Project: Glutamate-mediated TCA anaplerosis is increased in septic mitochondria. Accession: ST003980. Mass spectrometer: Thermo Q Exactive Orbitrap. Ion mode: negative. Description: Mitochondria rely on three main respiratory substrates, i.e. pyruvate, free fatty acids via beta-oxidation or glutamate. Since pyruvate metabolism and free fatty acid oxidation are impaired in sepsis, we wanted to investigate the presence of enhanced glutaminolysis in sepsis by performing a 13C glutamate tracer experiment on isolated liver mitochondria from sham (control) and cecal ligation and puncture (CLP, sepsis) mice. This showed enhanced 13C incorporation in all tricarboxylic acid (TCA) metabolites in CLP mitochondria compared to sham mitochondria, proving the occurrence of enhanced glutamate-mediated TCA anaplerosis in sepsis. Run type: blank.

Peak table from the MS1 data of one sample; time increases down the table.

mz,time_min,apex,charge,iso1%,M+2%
338.196,27.37,1.7e6,-,-,-
197.155,27.37,1.3e6,-,-,-
297.219,27.38,5.9e6,1,16,-
287.224,27.39,1.9e6,-,-,-
292.156,27.39,1.5e6,-,-,-
415.111,27.40,3.4e6,1,14,12
165.979,27.42,8.5e6,1,8,7
134.007,27.42,4.4e6,-,-,-
424.356,27.42,3.5e6,1,26,-
198.187,27.42,3.4e6,1,12,-
395.293,27.42,2.4e6,1,24,-
369.313,27.42,2.3e6,1,26,-
342.193,27.42,2.2e6,-,-,-
223.135,27.42,2.0e6,-,-,-
350.235,27.42,2.0e6,-,-,-
393.169,27.42,1.9e6,-,-,-
295.240,27.43,1.5e7,1,18,-
314.198,27.43,6.0e6,1,17,-
396.277,27.43,2.6e6,-,-,-
467.278,27.43,1.7e6,1,24,-
335.271,27.43,1.7e6,1,22,-
358.261,27.43,1.5e6,-,-,-
425.340,27.43,1.3e6,1,30,-
413.267,27.43,1.3e6,-,-,-
370.261,27.44,5.7e6,1,23,-
337.287,27.44,2.0e6,-,-,-
325.214,27.44,2.0e6,-,-,-
405.277,27.44,1.9e6,1,28,-
421.272,27.44,1.4e6,-,-,-
142.124,27.45,9.9e6,1,9,-
362.246,27.45,5.3e6,1,25,-
415.319,27.45,2.8e6,-,-,-
329.198,27.45,2.5e6,1,17,-
239.166,27.45,1.9e6,1,19,-
439.356,27.45,1.9e6,-,-,-
364.214,27.45,1.3e6,-,-,-
328.177,27.46,3.9e6,1,17,-
313.203,27.46,1.7e6,-,-,-
353.282,27.47,3.4e6,1,26,-
277.182,27.47,1.7e6,1,22,-
